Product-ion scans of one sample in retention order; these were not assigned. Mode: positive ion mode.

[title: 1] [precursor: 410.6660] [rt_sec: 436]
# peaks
150.120:0.88
204.146:0.60
267.134:0.12
283.211:0.11
367.132:0.10
380.290:0.30
391.110:0.48
392.252:0.50
393.178:0.24
394.253:1.00
END

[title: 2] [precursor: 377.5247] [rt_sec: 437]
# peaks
271.028:0.08
279.202:0.06
309.084:0.04
313.047:1.00
314.053:0.26
315.072:0.31
333.172:0.17
334.170:0.05
358.289:0.05
359.222:0.38
END

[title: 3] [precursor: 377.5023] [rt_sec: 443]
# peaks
251.084:0.07
279.095:0.08
307.240:0.10
313.056:1.00
314.030:0.14
315.060:0.19
323.177:0.07
333.069:0.08
358.166:0.18
359.146:0.15
END

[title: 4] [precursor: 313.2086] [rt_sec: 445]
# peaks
127.116:0.13
148.017:0.12
183.042:0.59
184.014:0.22
185.035:1.00
257.111:0.12
275.161:0.24
293.117:0.71
294.115:0.26
295.131:0.14
END

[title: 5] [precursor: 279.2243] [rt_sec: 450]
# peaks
135.097:0.68
154.956:0.53
155.105:0.52
175.203:1.00
189.084:0.48
243.198:0.51
259.000:0.46
261.115:0.74
261.299:0.44
264.092:0.68
END

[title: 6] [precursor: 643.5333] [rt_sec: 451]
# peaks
463.149:0.45
464.237:0.68
465.253:1.00
466.195:0.42
581.095:0.30
599.265:0.62
600.310:0.47
624.195:0.67
625.124:0.47
625.349:0.41
END

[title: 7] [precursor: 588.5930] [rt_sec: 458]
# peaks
225.188:0.02
241.098:0.34
242.074:0.03
255.165:0.30
256.020:0.04
354.209:1.00
355.257:0.20
467.306:0.96
468.347:0.21
571.172:0.03
END

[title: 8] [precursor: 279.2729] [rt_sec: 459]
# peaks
155.077:0.16
157.087:0.21
170.129:0.13
181.049:0.15
184.062:0.37
207.042:1.00
235.080:0.14
259.091:0.16
260.089:0.16
264.032:0.43
END

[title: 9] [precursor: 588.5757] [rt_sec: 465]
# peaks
240.745:0.14
241.059:0.17
255.140:0.30
354.228:1.00
355.190:0.22
407.258:0.11
467.285:0.71
468.388:0.23
527.158:0.21
569.234:0.17
END

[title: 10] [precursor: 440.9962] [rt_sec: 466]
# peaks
279.164:0.12
281.152:0.14
387.235:0.20
403.249:0.11
405.273:0.61
406.210:0.14
421.230:0.56
422.245:0.18
423.246:1.00
424.255:0.24
END

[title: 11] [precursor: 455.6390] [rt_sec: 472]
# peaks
265.081:0.08
281.129:0.06
282.145:0.08
283.143:0.41
284.124:0.08
419.214:0.26
420.215:0.06
437.236:1.00
438.225:0.31
439.213:0.11
END

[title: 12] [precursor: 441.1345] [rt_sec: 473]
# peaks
283.120:0.11
285.205:0.14
311.155:0.12
403.226:0.24
405.238:0.36
406.279:0.13
421.211:1.00
422.278:0.26
423.210:0.94
424.225:0.21
END

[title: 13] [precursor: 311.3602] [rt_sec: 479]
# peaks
125.076:0.11
153.036:0.17
181.020:0.10
183.066:0.35
184.039:1.00
185.158:0.17
191.047:0.40
237.121:0.11
251.111:0.24
293.064:0.15
END

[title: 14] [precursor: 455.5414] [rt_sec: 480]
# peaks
281.137:0.12
283.093:0.18
300.141:0.13
419.188:0.40
420.197:0.10
421.244:0.17
436.200:0.17
437.239:1.00
438.256:0.29
439.206:0.21
END

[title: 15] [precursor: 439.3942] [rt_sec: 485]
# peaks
265.142:0.07
267.128:0.25
283.130:0.24
284.163:0.35
285.150:1.00
286.183:0.14
403.231:0.11
421.234:0.40
422.230:0.10
423.282:0.11
END

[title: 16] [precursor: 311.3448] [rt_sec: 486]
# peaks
183.044:0.34
184.012:0.67
185.051:0.24
191.034:0.28
197.082:0.27
251.156:0.22
261.073:0.20
267.145:0.19
291.104:0.21
293.152:1.00
END

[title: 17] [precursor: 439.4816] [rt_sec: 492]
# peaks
265.125:0.27
267.140:0.83
268.087:0.16
283.108:0.25
284.166:0.45
285.166:0.60
403.229:0.33
421.246:1.00
422.156:0.15
423.241:0.13
END

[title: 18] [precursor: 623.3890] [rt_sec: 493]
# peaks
203.017:0.79
267.116:0.34
358.084:0.25
443.217:1.00
467.772:0.33
527.214:0.27
604.310:0.30
605.265:0.39
609.089:0.31
611.184:0.30
END

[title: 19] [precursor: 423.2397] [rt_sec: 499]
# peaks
173.053:0.17
223.050:0.19
225.059:0.23
265.039:0.21
295.098:0.26
311.147:0.37
351.106:0.38
369.243:0.25
405.264:1.00
406.190:0.27
END

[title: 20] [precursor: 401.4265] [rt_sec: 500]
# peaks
129.048:0.13
183.106:0.08
201.051:1.00
202.077:0.10
255.091:0.08
311.096:0.12
312.010:0.04
329.049:0.31
330.143:0.05
383.057:0.11
END

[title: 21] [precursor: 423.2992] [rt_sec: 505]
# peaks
265.112:0.18
267.194:0.20
281.123:0.15
335.121:0.16
353.163:0.33
367.217:0.19
403.212:0.56
404.232:0.28
405.236:1.00
406.215:0.22
END

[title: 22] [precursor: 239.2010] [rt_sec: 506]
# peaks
161.158:0.28
166.962:0.74
168.088:0.58
169.097:0.44
177.073:0.38
180.950:1.00
193.074:0.39
197.803:0.38
201.933:0.57
219.158:0.30
END

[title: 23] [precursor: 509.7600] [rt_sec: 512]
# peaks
203.031:0.34
329.231:0.77
330.206:0.22
347.213:1.00
348.205:0.36
449.142:0.13
449.866:0.12
490.118:0.21
491.199:0.28
492.189:0.19
END

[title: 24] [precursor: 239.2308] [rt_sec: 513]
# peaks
135.082:0.48
139.100:0.89
167.068:0.55
167.965:1.00
169.041:0.56
194.990:0.64
204.991:0.43
208.977:0.79
218.965:0.39
221.028:0.50
END

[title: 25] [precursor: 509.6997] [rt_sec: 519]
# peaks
329.221:0.34
347.215:0.26
422.109:0.76
423.118:0.34
424.101:0.21
475.145:0.26
490.157:0.41
491.186:0.57
492.116:0.23
493.139:1.00
END

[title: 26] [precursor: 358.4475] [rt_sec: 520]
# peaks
206.090:0.18
253.170:0.09
271.270:0.08
298.200:0.21
325.114:0.10
326.226:0.09
330.225:0.48
339.178:0.14
340.191:1.00
341.169:0.23
END

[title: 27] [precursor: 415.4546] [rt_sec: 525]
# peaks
119.104:1.00
120.078:0.12
127.028:0.09
133.049:0.21
247.055:0.08
258.984:0.13
277.062:0.14
295.066:0.31
397.239:0.14
398.047:0.06
END

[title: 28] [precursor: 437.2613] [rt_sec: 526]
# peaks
280.074:0.16
281.090:0.15
282.158:0.12
283.140:1.00
284.105:0.14
303.086:0.16
317.110:0.17
403.224:0.15
417.160:0.16
419.218:0.21
END

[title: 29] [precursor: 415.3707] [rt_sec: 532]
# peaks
119.071:1.00
120.135:0.11
133.006:0.17
247.059:0.10
277.012:0.14
279.132:0.05
295.068:0.26
395.229:0.08
396.192:0.13
397.195:0.25
END

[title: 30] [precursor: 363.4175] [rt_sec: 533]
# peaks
191.053:0.33
263.154:1.00
288.960:0.39
303.145:0.65
331.207:0.62
333.244:0.40
342.897:0.25
344.147:0.34
345.232:0.40
353.897:0.26
END

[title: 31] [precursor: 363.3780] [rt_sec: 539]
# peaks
119.115:0.36
165.106:0.35
186.159:0.33
235.037:0.54
316.991:0.54
333.322:0.58
343.136:0.60
344.177:0.92
345.175:1.00
346.250:0.43
END

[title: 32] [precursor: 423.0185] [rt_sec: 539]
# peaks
251.175:0.14
265.117:0.22
267.151:0.20
269.145:0.19
347.211:0.14
375.233:0.14
387.265:0.28
403.232:1.00
404.239:0.34
405.223:0.66
END

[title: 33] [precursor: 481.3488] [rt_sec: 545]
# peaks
267.164:0.40
285.176:0.20
327.158:0.32
403.213:0.44
404.307:0.12
421.255:1.00
422.255:0.25
439.246:0.12
463.228:0.48
464.277:0.16
END

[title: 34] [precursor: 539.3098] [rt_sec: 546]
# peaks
349.204:0.06
366.168:0.05
367.165:0.20
461.244:0.08
477.283:0.11
503.271:0.05
520.288:0.07
521.232:1.00
522.210:0.41
523.208:0.06
END

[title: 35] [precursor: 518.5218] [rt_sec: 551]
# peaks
184.058:1.00
185.063:0.03
186.041:0.02
477.080:0.02
484.490:0.02
500.290:0.81
501.317:0.28
502.220:0.02
END

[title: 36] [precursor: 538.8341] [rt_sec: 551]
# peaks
364.189:0.06
381.161:0.14
441.179:0.16
459.194:0.22
477.235:0.14
481.234:0.10
519.217:1.00
520.225:0.25
521.255:0.36
522.298:0.07
END

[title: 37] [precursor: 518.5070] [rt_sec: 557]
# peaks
184.041:0.38
185.014:0.03
500.281:1.00
501.243:0.24
502.312:0.04
END

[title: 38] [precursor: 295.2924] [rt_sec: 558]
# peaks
137.089:0.70
151.036:0.51
155.029:0.32
165.042:1.00
167.050:0.56
179.071:0.36
181.053:0.46
193.051:0.68
207.075:0.40
277.149:0.39
END

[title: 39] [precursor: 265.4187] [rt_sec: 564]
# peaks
107.145:0.24
121.148:0.43
135.128:0.52
149.060:0.41
163.066:0.28
167.036:0.97
177.073:0.62
191.081:0.24
194.030:1.00
195.081:0.36
END

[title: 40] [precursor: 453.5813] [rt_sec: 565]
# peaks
175.064:1.00
176.048:0.12
226.076:0.15
240.058:0.11
265.179:0.24
355.228:0.11
409.207:0.17
435.206:0.35
436.278:0.26
437.243:0.25
END

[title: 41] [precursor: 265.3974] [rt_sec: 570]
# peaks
109.093:0.26
121.051:0.43
135.082:0.73
149.084:0.66
153.011:0.28
163.047:0.20
167.036:0.84
177.063:0.50
194.021:1.00
195.102:0.35
END

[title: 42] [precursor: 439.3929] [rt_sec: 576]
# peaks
265.160:0.23
267.147:1.00
268.143:0.19
283.171:0.35
284.135:0.47
285.134:0.88
286.147:0.17
403.225:0.27
421.224:0.67
422.245:0.14
END

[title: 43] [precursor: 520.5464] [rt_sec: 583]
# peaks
184.034:1.00
185.049:0.07
502.305:0.79
503.289:0.24
504.278:0.05
END

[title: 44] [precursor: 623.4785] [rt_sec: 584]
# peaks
369.116:0.28
423.169:1.00
424.191:0.19
441.188:0.18
477.194:0.37
495.224:0.36
551.156:0.56
552.187:0.21
569.179:0.93
570.217:0.13
END

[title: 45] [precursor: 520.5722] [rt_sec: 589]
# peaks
184.051:0.39
461.232:0.02
502.306:1.00
503.285:0.31
504.342:0.04
END

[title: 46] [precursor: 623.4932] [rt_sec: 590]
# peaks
202.996:0.23
369.194:0.21
423.193:1.00
441.165:0.21
477.232:0.32
478.264:0.15
495.208:0.48
551.191:0.52
569.188:0.61
607.107:0.14
END

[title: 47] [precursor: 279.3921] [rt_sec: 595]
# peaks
121.115:0.24
135.103:0.35
145.069:0.22
149.053:0.34
167.021:0.16
177.059:0.34
181.051:0.16
191.084:0.34
208.081:1.00
209.063:0.31
END

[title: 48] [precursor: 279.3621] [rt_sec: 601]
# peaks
107.106:0.23
135.091:0.15
148.978:0.12
158.968:0.10
167.058:0.16
173.169:0.16
177.057:0.32
191.083:0.18
208.077:1.00
209.109:0.15
END

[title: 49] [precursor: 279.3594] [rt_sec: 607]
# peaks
121.087:0.28
135.078:0.15
149.093:0.20
167.040:0.23
177.096:0.15
181.037:0.21
191.058:0.14
207.067:0.61
208.063:1.00
209.064:0.30
END

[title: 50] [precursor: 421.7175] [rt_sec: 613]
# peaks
146.940:0.27
202.983:0.05
220.977:0.18
294.334:0.03
321.102:1.00
322.184:0.11
323.135:0.06
397.241:0.03
403.253:0.06
404.212:0.02
END

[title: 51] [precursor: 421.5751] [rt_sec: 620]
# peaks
146.897:0.40
223.141:0.27
249.125:0.43
308.126:0.37
321.104:1.00
322.239:0.32
373.825:0.47
375.860:0.27
403.189:0.76
404.220:0.36
END

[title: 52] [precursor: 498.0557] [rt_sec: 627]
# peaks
236.079:0.11
282.332:0.02
411.113:0.02
454.288:0.02
478.317:0.07
479.296:0.07
480.356:1.00
481.375:0.26
482.318:0.03
END

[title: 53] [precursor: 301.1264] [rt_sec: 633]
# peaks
185.104:0.36
203.056:0.41
216.985:0.58
245.031:0.84
255.179:0.42
263.191:0.37
273.179:0.50
281.128:1.00
282.093:0.34
283.153:0.38
END

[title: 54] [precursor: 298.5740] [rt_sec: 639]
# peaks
121.021:0.14
268.259:1.00
279.243:0.07
282.241:0.27
END

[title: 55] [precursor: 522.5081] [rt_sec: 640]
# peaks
184.044:0.55
404.491:0.18
422.116:0.19
424.105:0.47
460.522:0.19
503.320:0.18
504.409:1.00
505.245:0.42
505.470:0.21
506.157:0.18
END

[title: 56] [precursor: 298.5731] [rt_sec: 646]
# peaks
210.991:0.34
241.116:0.26
243.054:0.48
253.274:0.38
255.168:0.30
256.210:0.89
279.173:1.00
280.053:0.28
281.144:0.34
281.928:0.41
END

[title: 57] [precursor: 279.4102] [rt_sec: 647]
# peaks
107.049:0.13
149.031:0.53
159.160:0.13
163.088:0.24
169.120:0.15
177.028:0.33
181.040:0.68
205.003:0.28
208.040:1.00
209.058:0.28
END

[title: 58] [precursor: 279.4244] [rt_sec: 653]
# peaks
107.136:0.21
121.139:0.22
135.102:0.30
149.049:0.59
177.093:0.31
181.053:0.31
205.005:0.38
207.032:0.21
208.039:1.00
209.082:0.43
END

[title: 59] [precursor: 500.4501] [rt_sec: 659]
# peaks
236.105:0.09
359.143:0.03
481.301:0.05
482.380:1.00
483.349:0.43
484.505:0.04
485.273:0.12
END

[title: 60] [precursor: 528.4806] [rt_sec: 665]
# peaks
171.097:0.07
255.122:0.11
272.150:0.28
273.114:0.06
415.232:0.07
483.328:0.10
500.393:0.07
509.062:0.07
510.372:1.00
511.380:0.42
END

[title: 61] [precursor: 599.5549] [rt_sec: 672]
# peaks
343.141:0.14
383.368:0.18
555.210:0.10
556.286:0.06
559.697:0.08
580.278:0.32
581.342:1.00
581.496:0.20
582.355:0.66
583.241:0.21
END

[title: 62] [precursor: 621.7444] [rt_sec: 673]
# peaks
307.132:0.60
533.294:0.22
575.317:0.20
584.255:0.20
585.321:1.00
586.351:0.21
602.124:0.22
603.254:0.39
604.443:0.35
605.257:0.36
END

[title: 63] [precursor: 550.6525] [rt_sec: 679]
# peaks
171.061:0.04
234.098:0.04
236.045:1.00
236.999:0.11
238.129:0.15
294.090:0.15
504.330:0.10
531.244:0.03
532.377:0.05
534.204:0.03
END

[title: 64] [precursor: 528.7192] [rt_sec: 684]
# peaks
154.063:0.03
172.074:0.04
255.103:0.09
272.185:0.04
273.098:0.21
501.409:0.02
510.385:1.00
511.348:0.53
512.304:0.11
END

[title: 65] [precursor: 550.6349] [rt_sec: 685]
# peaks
236.080:0.63
237.019:0.08
238.088:0.11
439.255:0.12
506.244:0.07
530.210:0.08
532.355:0.18
533.232:1.00
534.214:0.29
535.251:0.09
END

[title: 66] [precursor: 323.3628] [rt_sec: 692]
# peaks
164.084:0.22
187.147:0.48
207.084:0.28
251.088:0.27
265.059:0.20
286.172:0.25
303.177:0.19
304.040:0.33
305.125:1.00
305.991:0.28
END

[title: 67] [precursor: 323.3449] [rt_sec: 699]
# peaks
109.031:0.43
155.022:0.36
193.095:0.45
213.099:0.33
265.239:0.60
282.156:0.45
298.837:0.37
303.242:1.00
305.242:0.70
315.085:0.38
END

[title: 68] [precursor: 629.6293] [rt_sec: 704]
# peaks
255.130:0.18
412.361:0.15
413.431:0.05
566.299:0.04
593.449:0.06
594.304:0.04
610.421:0.39
611.405:1.00
612.006:0.04
612.415:0.44
END

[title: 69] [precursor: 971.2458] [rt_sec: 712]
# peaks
716.550:0.07
772.504:0.09
829.588:0.15
830.565:0.12
857.615:0.07
885.557:0.10
942.707:1.00
943.650:0.51
944.689:0.11
952.629:0.08
END

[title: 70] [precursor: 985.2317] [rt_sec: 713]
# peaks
730.481:0.06
786.537:0.11
843.601:0.23
844.601:0.14
871.599:0.08
899.698:0.11
956.695:1.00
957.680:0.46
958.678:0.20
966.602:0.09
END

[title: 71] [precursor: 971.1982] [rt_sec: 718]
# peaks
716.477:0.07
772.493:0.09
829.561:0.18
830.547:0.10
857.606:0.07
885.587:0.12
942.693:1.00
943.636:0.58
944.660:0.14
952.616:0.06
END

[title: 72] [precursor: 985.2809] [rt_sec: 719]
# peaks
730.502:0.09
786.504:0.13
843.589:0.26
844.583:0.11
871.609:0.05
899.613:0.10
940.706:0.05
956.722:1.00
957.647:0.52
958.633:0.21
END

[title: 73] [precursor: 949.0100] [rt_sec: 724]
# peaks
510.335:0.16
609.356:0.23
623.378:0.44
736.436:0.19
835.529:1.00
836.550:0.35
849.577:0.46
850.554:0.15
920.618:0.33
921.661:0.12
END

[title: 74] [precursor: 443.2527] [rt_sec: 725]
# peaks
299.132:0.19
301.044:0.20
317.079:0.29
397.245:0.18
399.235:0.19
423.314:1.00
423.939:0.19
424.274:0.47
425.312:0.73
426.341:0.48
END

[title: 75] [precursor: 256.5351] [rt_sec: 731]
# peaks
102.138:0.97
116.094:0.54
130.085:0.16
149.088:0.19
159.168:0.19
201.046:0.16
215.121:0.17
219.184:0.89
233.759:0.26
237.264:1.00
END

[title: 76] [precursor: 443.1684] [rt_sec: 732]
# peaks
186.192:1.00
282.217:0.20
300.216:0.35
301.152:0.33
319.116:0.40
407.266:0.31
423.349:0.89
424.321:0.54
425.290:0.85
426.329:0.25
END

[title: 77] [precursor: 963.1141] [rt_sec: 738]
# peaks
340.242:0.07
354.252:0.10
566.362:0.07
609.377:0.10
623.381:0.31
624.381:0.09
736.503:0.20
849.580:1.00
850.515:0.43
934.654:0.19
END

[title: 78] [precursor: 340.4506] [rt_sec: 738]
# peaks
123.066:0.35
227.171:0.34
239.164:0.58
243.116:0.38
265.247:0.38
282.114:0.41
303.303:0.36
321.117:0.62
322.233:1.00
323.211:0.54
END

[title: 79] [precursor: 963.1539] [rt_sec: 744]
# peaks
340.255:0.22
510.348:0.14
623.378:0.36
637.448:0.24
750.464:0.11
849.555:1.00
850.537:0.46
863.582:0.36
864.595:0.17
934.673:0.26
END

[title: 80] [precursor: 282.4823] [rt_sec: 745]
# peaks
123.129:0.06
135.099:0.10
149.160:0.13
151.180:0.06
163.117:0.08
177.158:0.12
247.205:1.00
248.119:0.08
265.245:0.63
266.217:0.11
END

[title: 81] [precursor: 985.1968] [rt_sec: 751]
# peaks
730.573:0.07
786.638:0.08
787.567:0.06
843.603:0.15
844.553:0.09
871.617:0.07
899.724:0.08
956.718:1.00
957.643:0.49
958.654:0.10
END

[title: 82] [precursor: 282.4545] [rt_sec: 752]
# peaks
111.082:0.11
125.045:0.12
135.150:0.17
149.084:0.13
163.130:0.16
177.104:0.14
245.247:0.11
247.214:1.00
263.222:0.35
265.276:0.89
END

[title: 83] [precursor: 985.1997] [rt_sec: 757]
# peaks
730.538:0.06
786.526:0.08
843.567:0.12
844.594:0.06
871.610:0.07
899.667:0.07
956.720:1.00
957.670:0.51
958.658:0.17
966.663:0.06
END

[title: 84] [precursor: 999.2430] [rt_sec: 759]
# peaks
744.492:0.08
801.499:0.06
857.623:0.16
858.549:0.13
885.622:0.10
913.618:0.09
970.702:1.00
971.663:0.49
972.668:0.18
981.703:0.06
END

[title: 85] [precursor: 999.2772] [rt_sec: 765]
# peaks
744.549:0.06
800.584:0.09
857.617:0.21
858.618:0.13
885.565:0.07
913.617:0.11
970.724:1.00
971.669:0.48
972.694:0.18
980.692:0.06
END

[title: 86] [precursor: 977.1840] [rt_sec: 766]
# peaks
354.276:0.19
510.332:0.09
623.396:0.11
637.407:0.27
638.398:0.07
750.466:0.13
751.537:0.08
863.590:1.00
864.548:0.37
948.681:0.18
END

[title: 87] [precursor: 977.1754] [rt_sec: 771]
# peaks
354.252:0.20
510.343:0.11
580.415:0.08
623.396:0.11
637.406:0.27
750.540:0.19
863.627:1.00
864.556:0.52
948.688:0.21
949.656:0.09
END

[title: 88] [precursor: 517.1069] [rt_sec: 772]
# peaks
210.067:0.40
323.245:0.41
326.137:0.42
361.170:1.00
362.227:0.39
382.733:0.62
389.691:0.50
446.181:0.38
482.229:0.38
501.764:0.57
END

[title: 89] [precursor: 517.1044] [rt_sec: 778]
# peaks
361.207:1.00
361.669:0.40
362.181:0.50
383.203:0.34
396.653:0.34
417.740:0.42
418.726:0.32
474.256:0.38
502.730:0.67
507.733:0.82
END

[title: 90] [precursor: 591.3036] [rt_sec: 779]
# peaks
411.362:1.00
412.358:0.26
429.344:0.17
430.354:0.07
545.260:0.05
553.404:0.52
554.377:0.29
571.443:0.07
573.246:0.06
589.419:0.17
END

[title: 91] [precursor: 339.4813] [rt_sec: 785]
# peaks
185.166:0.08
213.161:0.07
227.151:0.07
241.209:0.09
255.201:0.12
269.172:0.08
303.265:0.32
304.299:0.09
321.310:1.00
322.296:0.22
END

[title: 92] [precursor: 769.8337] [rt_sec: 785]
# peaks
269.077:0.18
279.169:0.31
295.100:0.36
309.134:1.00
311.081:0.25
325.145:0.91
391.184:0.28
411.240:0.89
413.195:0.19
453.731:0.32
END

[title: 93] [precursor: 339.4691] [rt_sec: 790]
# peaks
185.141:0.11
223.208:0.06
227.127:0.06
241.191:0.07
255.207:0.09
269.146:0.08
303.287:0.39
304.286:0.10
321.273:1.00
322.281:0.21
END

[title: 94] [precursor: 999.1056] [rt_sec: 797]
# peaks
744.521:0.08
800.599:0.07
801.528:0.07
857.634:0.20
858.653:0.06
884.604:0.08
913.580:0.07
970.714:1.00
971.677:0.49
972.675:0.14
END

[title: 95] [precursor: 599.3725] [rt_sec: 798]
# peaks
293.007:0.67
318.985:0.43
342.309:0.39
539.310:0.57
555.196:0.57
558.170:0.35
580.398:0.52
581.666:0.39
582.321:1.00
597.375:0.49
END

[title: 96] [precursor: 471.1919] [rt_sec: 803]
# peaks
142.901:0.40
188.108:0.13
289.177:0.10
340.090:0.10
351.260:0.24
391.276:1.00
392.264:0.26
409.273:0.10
427.223:0.13
452.332:0.10
END

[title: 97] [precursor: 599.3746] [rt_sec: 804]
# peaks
223.006:0.37
234.945:0.22
265.056:0.21
291.094:0.27
553.253:0.20
555.228:0.62
580.395:1.00
581.119:0.33
581.444:0.41
582.277:0.32
END

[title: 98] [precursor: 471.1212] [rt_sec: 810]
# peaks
357.291:0.42
358.224:0.44
359.159:0.70
361.145:0.53
425.356:0.80
427.232:0.43
452.294:1.00
453.328:0.83
454.431:0.84
463.214:0.83
END

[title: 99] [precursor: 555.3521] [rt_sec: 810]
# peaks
427.492:0.24
441.254:0.36
511.189:0.42
513.047:0.25
535.204:0.37
536.373:0.37
537.367:1.00
538.410:0.84
539.332:0.38
545.318:0.20
END

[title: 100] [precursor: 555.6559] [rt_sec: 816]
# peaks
375.267:0.56
441.264:0.24
445.366:0.27
511.229:0.41
513.175:0.23
536.070:0.25
536.317:0.43
537.437:1.00
538.419:0.98
539.423:0.57
END

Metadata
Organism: Fungi
Mass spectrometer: amaZon X
Preparation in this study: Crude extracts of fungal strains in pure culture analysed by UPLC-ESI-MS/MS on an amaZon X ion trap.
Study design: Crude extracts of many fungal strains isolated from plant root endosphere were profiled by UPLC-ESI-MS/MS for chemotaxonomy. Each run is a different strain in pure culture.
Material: crude extract of pure fungal culture
Method: UPLC-ESI-MS/MS, amaZon X
Setting: root endosphere isolate
Project: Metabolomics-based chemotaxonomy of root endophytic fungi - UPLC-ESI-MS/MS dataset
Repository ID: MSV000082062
